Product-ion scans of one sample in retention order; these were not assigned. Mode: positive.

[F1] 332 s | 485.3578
mass: [89.0608, 107.0504, 121.0660, 121.1021, 133.0876, 163.1131, 165.0934, 192.1400, 210.1157, 264.1227, 282.1382, 345.2422, 439.8486, 447.3474]
rel_int: [48, 13, 19, 11, 18, 14, 10, 22, 11, 100, 53, 15, 15, 12]

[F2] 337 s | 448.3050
mass: [145.0666, 201.1272, 202.1306, 203.1433, 257.1895, 273.1481, 283.1324, 301.1429, 319.1535, 320.1571, 329.2104, 357.2056, 375.2161, 376.2193]
rel_int: [35, 100, 17, 5, 16, 19, 8, 20, 63, 15, 10, 6, 67, 21]

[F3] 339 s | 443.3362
mass: [89.0608, 109.1025, 121.0664, 149.0232, 150.0267, 223.0995, 233.1208, 241.1065, 271.1579, 296.1328, 398.2318, 399.2383, 443.3339]
rel_int: [1, 1, 1, 27, 3, 1, 1, 1, 1, 2, 5, 2, 100]

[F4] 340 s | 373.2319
mass: [90.9771, 95.0869, 159.1193, 201.1279, 223.1089, 327.1720, 327.1904, 327.2267, 328.2301, 329.2496]
rel_int: [56, 4, 4, 9, 6, 3, 5, 100, 24, 5]

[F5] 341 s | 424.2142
mass: [89.0603, 109.1028, 133.0876, 333.1514, 335.1663, 336.1762, 337.1820, 338.1854, 339.1869, 353.1782, 355.1925, 356.1953, 378.2162, 384.1927]
rel_int: [6, 4, 4, 7, 37, 10, 100, 24, 5, 9, 89, 25, 3, 5]

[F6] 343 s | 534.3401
mass: [85.0766, 119.0869, 123.0819, 157.0880, 201.1150, 213.0786, 214.0814, 222.1129, 251.0542, 363.1797, 422.2147, 423.2133, 478.2857, 534.3397]
rel_int: [9, 2, 1, 4, 2, 5, 2, 4, 1, 1, 15, 8, 2, 100]

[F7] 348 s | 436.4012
mass: [85.1027, 87.0455, 89.0602, 111.0817, 133.0876, 135.1180, 149.0253, 151.0988, 177.1138, 195.1226, 239.1497, 391.3419, 392.3506, 436.4059]
rel_int: [18, 23, 100, 14, 43, 6, 19, 9, 8, 44, 12, 37, 9, 19]

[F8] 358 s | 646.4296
mass: [110.0717, 112.0883, 216.1415, 225.1155, 234.1525, 244.1374, 262.1475, 280.1542, 285.1380, 414.2658, 474.2903, 586.4056, 587.4226, 646.4279]
rel_int: [10, 8, 8, 7, 7, 5, 8, 13, 6, 3, 8, 14, 8, 100]

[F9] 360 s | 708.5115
mass: [85.0774, 87.0931, 327.0782, 383.1403, 439.2028, 440.2072, 495.2655, 496.2691, 551.3276, 552.3301, 607.3901, 608.3939, 663.4519, 664.4565]
rel_int: [10, 10, 10, 26, 58, 24, 100, 45, 49, 24, 49, 33, 39, 29]

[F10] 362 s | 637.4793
mass: [223.1441, 251.1386, 269.1494, 270.1540, 311.1592, 335.1962, 353.2063, 363.2631, 381.2745, 423.2849, 465.3320, 577.4572, 578.4573, 637.4775]
rel_int: [65, 37, 100, 18, 37, 38, 46, 35, 58, 33, 59, 58, 20, 31]

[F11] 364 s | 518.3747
mass: [128.0818, 249.0670, 305.1296, 306.1331, 361.1923, 362.1956, 363.1983, 417.2548, 418.2581, 419.2612, 473.3172, 474.3207, 475.3244]
rel_int: [5, 13, 36, 8, 100, 30, 4, 46, 16, 3, 38, 17, 3]

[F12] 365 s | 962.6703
mass: [83.0497, 163.1139, 219.1742, 415.1742, 416.1791, 471.2375, 472.2403, 527.2994, 528.3030, 563.2285, 581.2354, 637.2990, 675.3530, 962.6707]
rel_int: [24, 40, 49, 100, 28, 79, 23, 98, 33, 25, 33, 35, 25, 77]

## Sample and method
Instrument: Q Exactive
Study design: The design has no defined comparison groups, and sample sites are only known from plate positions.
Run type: blank
Method: Q Exactive, data-dependent MS/MS
Title: Wide MS Course Human Habitat Group 1
MassIVE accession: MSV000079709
